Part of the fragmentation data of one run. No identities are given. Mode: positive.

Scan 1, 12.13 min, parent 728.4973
m/e	Rel. Int.
117.091	69
175.131	57
309.259	52
337.251	49
345.240	50
355.257	54
357.228	49
389.259	53
447.293	52
563.382	72
584.856	52
695.455	49
726.517	53
728.494	999

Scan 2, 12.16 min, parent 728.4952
m/e	Rel. Int.
117.091	34
175.141	34
233.167	47
244.161	30
265.133	31
266.015	31
368.289	37
414.304	52
419.256	30
563.394	40
595.375	31
639.364	39
725.539	32
728.493	999

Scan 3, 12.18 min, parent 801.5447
m/e	Rel. Int.
108.087	73
117.093	130
157.118	87
175.134	96
343.222	77
349.257	76
403.285	66
406.753	69
505.322	74
648.353	66
674.310	91
759.483	68
782.529	81
801.539	999

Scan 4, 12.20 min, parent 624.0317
m/e	Rel. Int.
393.967	27
413.977	22
415.971	22
455.985	29
475.992	26
477.989	42
540.005	113
558.016	37
622.029	999
624.032	25

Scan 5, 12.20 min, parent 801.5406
m/e	Rel. Int.
151.102	60
175.132	76
221.135	60
288.157	55
403.281	63
409.342	76
414.298	56
445.278	67
468.353	60
520.045	57
539.539	55
571.233	75
753.030	67
801.539	999

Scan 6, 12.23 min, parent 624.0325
m/e	Rel. Int.
331.952	23
393.971	27
413.977	25
415.971	24
455.987	28
475.992	24
477.988	54
540.005	119
558.016	47
622.028	999

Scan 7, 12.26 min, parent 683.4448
m/e	Rel. Int.
109.104	271
119.088	228
138.053	248
187.153	223
189.165	271
201.163	234
215.180	244
267.211	209
269.219	216
423.367	214
527.390	416
528.396	337
563.384	250
683.447	999

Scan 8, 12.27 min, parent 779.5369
m/e	Rel. Int.
98.072	607
135.081	566
182.193	582
185.119	591
361.223	566
430.147	599
457.080	649
464.278	774
481.277	832
481.373	657
503.297	566
570.862	582
776.539	724
777.534	999

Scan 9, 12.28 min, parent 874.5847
m/e	Rel. Int.
117.091	75
195.152	52
204.149	50
292.171	59
456.319	52
505.180	52
615.363	68
615.466	56
655.344	56
681.422	53
862.960	52
867.652	75
868.397	60
874.586	999

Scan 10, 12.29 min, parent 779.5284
m/e	Rel. Int.
117.092	73
175.131	89
190.135	62
263.942	57
313.205	60
321.234	65
389.208	66
389.250	81
775.818	58
776.534	83
777.499	84
777.551	62
778.005	84
779.527	999

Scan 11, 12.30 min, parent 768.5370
m/e	Rel. Int.
117.092	148
179.111	285
313.199	184
355.258	228
357.275	999
358.275	240
373.266	153
389.251	272
447.292	185
468.358	170
621.420	304
665.446	174
765.510	155
766.496	366

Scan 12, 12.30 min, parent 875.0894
m/e	Rel. Int.
194.115	67
239.146	67
244.166	65
365.007	69
466.291	118
469.373	88
594.395	65
650.203	67
815.256	83
846.196	69
852.768	71
872.581	80
873.551	170
875.088	999

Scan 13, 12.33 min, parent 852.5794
m/e	Rel. Int.
137.104	84
157.120	80
162.968	53
175.132	130
185.086	64
201.134	60
205.135	55
226.170	63
303.203	54
519.319	63
775.471	62
849.604	58
850.597	92
852.574	999

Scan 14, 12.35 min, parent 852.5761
m/e	Rel. Int.
103.037	72
108.088	52
157.122	68
166.128	55
175.131	58
180.104	84
186.124	58
378.235	58
482.363	55
761.475	77
812.555	57
846.260	55
850.533	103
852.577	999

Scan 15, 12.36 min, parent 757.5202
m/e	Rel. Int.
99.084	52
108.088	72
115.077	57
117.091	106
133.089	63
137.105	111
377.191	47
519.319	61
547.381	61
615.393	57
755.439	49
755.537	53
755.993	53
757.514	999

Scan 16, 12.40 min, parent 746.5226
m/e	Rel. Int.
117.094	788
175.132	509
186.124	433
233.172	353
371.239	379
389.249	788
447.293	499
448.293	453
505.330	999
563.372	753
619.400	374
621.414	570
679.461	461
737.510	666

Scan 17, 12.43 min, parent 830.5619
m/e	Rel. Int.
104.090	49
108.084	81
117.093	102
157.105	99
201.126	51
389.243	54
484.343	79
563.365	47
571.875	50
593.401	53
724.459	46
758.030	47
826.684	48
830.561	999

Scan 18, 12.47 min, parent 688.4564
m/e	Rel. Int.
115.077	111
133.065	141
175.116	121
339.216	117
355.259	212
440.274	98
467.306	100
495.274	159
668.225	109
679.737	99
685.436	113
686.700	162
686.921	115
688.448	999

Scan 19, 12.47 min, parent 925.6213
m/e	Rel. Int.
103.039	112
115.074	149
166.090	138
177.108	168
177.135	111
217.125	111
317.099	103
337.272	202
348.072	103
461.277	112
632.430	123
665.199	122
923.653	177
925.630	999

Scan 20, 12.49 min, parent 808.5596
m/e	Rel. Int.
117.092	87
157.119	81
175.133	176
233.175	82
376.245	64
491.306	67
505.287	68
505.335	71
552.532	129
665.442	92
736.467	66
806.185	78
806.483	70
808.549	999

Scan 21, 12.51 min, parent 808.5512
m/e	Rel. Int.
108.086	97
117.096	92
151.060	64
157.119	83
173.095	64
175.134	142
233.171	94
273.208	62
371.217	82
448.758	90
504.250	63
552.538	62
805.845	90
808.544	999

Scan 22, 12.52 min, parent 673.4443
m/e	Rel. Int.
108.091	235
117.090	312
175.136	192
177.108	164
180.103	141
337.169	176
355.269	212
390.239	152
393.216	154
567.336	196
670.443	154
671.444	249
671.741	201
673.447	999

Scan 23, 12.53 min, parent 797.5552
m/e	Rel. Int.
99.078	538
157.103	674
157.122	612
175.134	999
219.159	581
233.175	593
317.192	689
389.254	655
390.248	503
433.275	585
447.275	779
505.331	720
607.399	790
795.521	833

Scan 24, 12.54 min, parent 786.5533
m/e	Rel. Int.
97.060	302
117.090	632
159.135	325
166.126	475
175.133	547
184.075	999
233.175	509
305.154	295
352.695	279
447.245	436
493.303	394
541.590	344
732.097	291
783.581	325

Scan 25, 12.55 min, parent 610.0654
m/e	Rel. Int.
115.076	125
117.095	137
176.138	226
285.686	123
319.227	127
327.233	132
389.242	175
409.278	130
489.981	130
545.397	177
585.366	137
605.117	137
607.290	212
610.069	999

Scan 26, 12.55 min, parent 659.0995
m/e	Rel. Int.
155.085	71
157.120	103
171.152	72
173.113	88
233.173	112
465.253	81
477.264	81
491.313	119
493.188	72
521.458	117
563.375	109
621.437	71
657.451	108
659.097	999

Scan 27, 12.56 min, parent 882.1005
m/e	Rel. Int.
117.093	57
137.106	42
157.121	111
175.134	51
279.221	46
290.924	44
302.209	40
753.489	46
874.955	42
878.207	42
878.555	62
879.583	54
879.627	66
882.093	999

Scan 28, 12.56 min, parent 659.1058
m/e	Rel. Int.
137.117	70
166.128	60
341.217	73
347.207	69
389.250	65
447.282	80
505.332	69
527.332	59
595.353	62
622.443	63
653.415	83
657.071	87
657.468	65
659.099	999

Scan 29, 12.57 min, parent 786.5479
m/e	Rel. Int.
108.104	382
115.078	775
117.091	856
166.123	402
173.114	657
175.131	999
177.115	459
291.216	433
472.370	372
505.326	392
528.306	377
564.319	387
618.454	448
748.488	397

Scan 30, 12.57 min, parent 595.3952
m/e	Rel. Int.
157.120	200
180.100	295
261.139	186
279.231	171
303.174	173
349.275	231
370.231	183
375.238	171
389.244	174
449.267	212
470.269	326
505.334	398
593.389	242
595.394	999

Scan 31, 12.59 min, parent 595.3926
m/e	Rel. Int.
121.101	203
126.092	148
133.087	161
175.130	165
180.101	251
259.212	137
263.232	165
333.193	131
345.182	253
424.273	153
447.301	148
470.267	168
563.382	136
595.393	999

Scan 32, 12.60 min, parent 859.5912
m/e	Rel. Int.
108.083	83
117.053	53
117.090	94
137.106	48
175.131	85
177.111	79
233.169	107
291.223	61
471.761	53
477.300	61
540.266	49
563.370	58
839.594	61
859.583	999

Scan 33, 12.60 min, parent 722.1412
m/e	Rel. Int.
108.086	87
239.079	92
328.253	87
391.210	127
447.293	105
462.281	89
481.258	113
527.309	97
563.371	109
597.334	107
705.690	90
719.506	104
720.476	102
722.136	999

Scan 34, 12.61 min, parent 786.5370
m/e	Rel. Int.
117.093	41
175.132	43
184.072	43
197.117	24
371.235	20
389.258	35
447.281	25
503.349	22
505.332	21
563.375	30
617.488	21
771.541	23
784.580	22
786.535	999

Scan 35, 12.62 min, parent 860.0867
m/e	Rel. Int.
108.085	57
115.077	63
117.093	49
205.141	52
233.170	46
307.212	57
366.092	34
652.397	53
679.471	34
709.447	46
824.045	33
857.577	33
858.559	37
860.083	999

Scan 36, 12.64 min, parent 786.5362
m/e	Rel. Int.
108.086	23
117.091	28
175.131	62
184.071	17
233.178	33
330.753	13
505.326	19
617.467	15
621.416	19
679.465	25
738.507	17
739.506	15
783.549	17
786.537	999

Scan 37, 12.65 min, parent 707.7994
m/e	Rel. Int.
115.074	79
133.085	97
155.093	88
184.075	124
186.117	90
206.141	81
247.153	83
393.216	120
437.237	98
529.326	99
622.428	134
654.091	81
705.848	82
707.801	999

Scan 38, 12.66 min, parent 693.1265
m/e	Rel. Int.
175.136	112
233.176	211
327.201	130
371.232	132
393.208	88
524.492	119
534.513	89
549.348	93
677.673	102
678.927	122
690.197	110
690.442	128
691.481	138
693.120	999

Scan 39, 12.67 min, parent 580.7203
m/e	Rel. Int.
117.093	465
173.132	274
186.122	284
237.196	186
251.057	186
278.228	186
371.224	186
389.258	247
447.299	271
516.348	215
575.283	255
578.696	306
579.044	213
580.722	999

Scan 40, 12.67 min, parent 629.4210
m/e	Rel. Int.
133.086	73
157.119	139
174.069	100
175.135	73
233.174	85
389.252	76
449.276	103
487.327	69
493.288	78
505.321	111
551.327	73
607.404	74
627.411	114
629.415	999

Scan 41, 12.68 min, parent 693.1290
m/e	Rel. Int.
157.119	91
175.136	190
180.098	80
221.143	82
243.155	86
245.220	88
323.260	95
393.294	128
395.251	108
626.387	88
650.934	81
658.415	79
689.440	112
693.120	999

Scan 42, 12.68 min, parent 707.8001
m/e	Rel. Int.
117.093	128
166.085	86
304.182	88
393.206	119
417.752	87
435.223	89
484.791	84
495.269	90
523.987	108
627.707	102
690.432	98
695.056	86
705.460	98
707.796	999

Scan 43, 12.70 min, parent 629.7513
m/e	Rel. Int.
115.078	88
226.116	70
235.150	81
329.193	75
380.243	82
389.258	82
410.244	98
429.276	85
447.284	71
497.311	82
551.330	119
604.732	82
621.420	87
629.750	999

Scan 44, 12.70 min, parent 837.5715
m/e	Rel. Int.
108.085	88
117.090	70
137.110	47
157.120	47
175.133	123
181.991	47
233.172	78
258.157	48
549.343	70
564.257	47
834.205	110
834.547	115
834.887	91
837.572	999

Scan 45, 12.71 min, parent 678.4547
m/e	Rel. Int.
175.133	103
177.113	100
203.176	83
256.727	80
273.204	99
331.207	89
357.281	78
381.227	92
449.266	80
506.485	105
641.403	85
675.442	103
676.096	103
678.451	999

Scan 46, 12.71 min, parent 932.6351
m/e	Rel. Int.
161.134	57
172.138	59
245.154	69
307.027	59
399.938	59
563.371	64
612.867	65
621.425	81
784.988	58
869.573	66
913.639	76
929.675	74
930.511	66
932.629	999

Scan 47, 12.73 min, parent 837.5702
m/e	Rel. Int.
115.078	48
117.089	50
149.097	37
173.098	29
175.132	62
176.140	34
232.147	32
389.253	31
505.335	45
661.452	35
834.223	70
834.553	33
834.872	35
837.570	999

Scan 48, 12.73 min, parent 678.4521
m/e	Rel. Int.
177.121	73
199.020	70
264.264	184
265.192	72
265.269	88
357.276	79
389.249	68
409.769	73
475.289	90
497.295	83
505.320	80
519.578	73
639.376	86
678.446	999

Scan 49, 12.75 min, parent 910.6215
m/e	Rel. Int.
117.089	66
133.095	47
157.119	75
159.133	51
175.133	62
249.153	47
282.841	47
339.727	45
340.069	45
447.283	47
529.336	45
622.428	47
679.460	47
910.619	999

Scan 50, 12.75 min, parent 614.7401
m/e	Rel. Int.
157.121	111
175.134	145
387.225	116
391.229	99
446.269	99
447.298	113
449.266	155
463.278	91
505.323	129
507.319	92
598.633	117
610.815	93
612.714	129
614.739	999

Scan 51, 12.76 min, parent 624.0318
m/e	Rel. Int.
415.971	21
455.989	22
475.993	27
477.990	49
540.005	120
558.015	42
622.029	999
624.032	30

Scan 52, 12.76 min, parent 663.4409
m/e	Rel. Int.
117.089	225
133.084	106
137.106	125
175.133	138
363.199	124
389.249	113
421.244	105
431.283	143
487.312	158
614.746	106
622.030	275
644.411	141
661.440	197
663.439	999

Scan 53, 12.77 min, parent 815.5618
m/e	Rel. Int.
108.086	74
115.072	42
117.091	69
157.123	42
175.134	99
184.072	41
389.238	44
553.538	56
679.441	51
685.394	40
729.455	45
737.504	40
790.522	68
815.558	999

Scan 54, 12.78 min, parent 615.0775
m/e	Rel. Int.
117.092	87
157.121	108
177.114	82
313.194	81
347.189	77
389.243	87
447.285	90
505.328	71
563.370	76
579.358	93
613.057	84
613.409	80
613.443	77
615.075	999

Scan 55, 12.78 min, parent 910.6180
m/e	Rel. Int.
117.089	47
137.113	46
151.099	50
157.112	51
175.129	44
175.145	51
195.126	58
244.164	57
637.425	45
680.477	65
907.285	46
907.577	47
907.909	53
910.616	999

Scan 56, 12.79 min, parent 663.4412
m/e	Rel. Int.
108.089	79
117.090	111
137.102	92
175.132	119
233.173	88
380.239	89
421.244	79
447.292	117
479.278	81
523.465	188
539.323	79
622.036	105
661.434	81
663.436	999

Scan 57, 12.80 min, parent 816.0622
m/e	Rel. Int.
115.076	39
117.091	108
157.102	53
175.133	60
184.074	36
184.883	33
233.175	37
244.131	36
389.246	39
549.341	33
552.536	33
563.385	40
814.516	31
816.060	999

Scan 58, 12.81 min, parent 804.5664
m/e	Rel. Int.
117.091	756
157.122	590
175.133	667
233.173	438
389.249	999
447.289	440
503.306	426
505.340	480
563.371	603
621.416	480
679.454	716
737.504	723
738.513	540
795.539	405

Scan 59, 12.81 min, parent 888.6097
m/e	Rel. Int.
115.073	94
117.093	138
157.109	56
175.130	96
233.174	96
245.070	53
417.228	65
435.248	60
540.456	59
557.447	57
651.417	60
703.440	55
834.859	63
888.600	999

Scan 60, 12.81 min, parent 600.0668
m/e	Rel. Int.
108.086	107
115.073	111
133.089	103
157.123	101
166.123	88
180.102	101
233.174	131
263.233	107
371.246	109
429.266	103
506.319	103
597.440	114
598.385	149
600.064	999

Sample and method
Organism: Homo sapiens
Acquired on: maXis
Preparation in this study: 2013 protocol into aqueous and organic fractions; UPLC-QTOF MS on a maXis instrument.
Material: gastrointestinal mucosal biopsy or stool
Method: aqueous extract, maXis
Study: Human dataset
Accession: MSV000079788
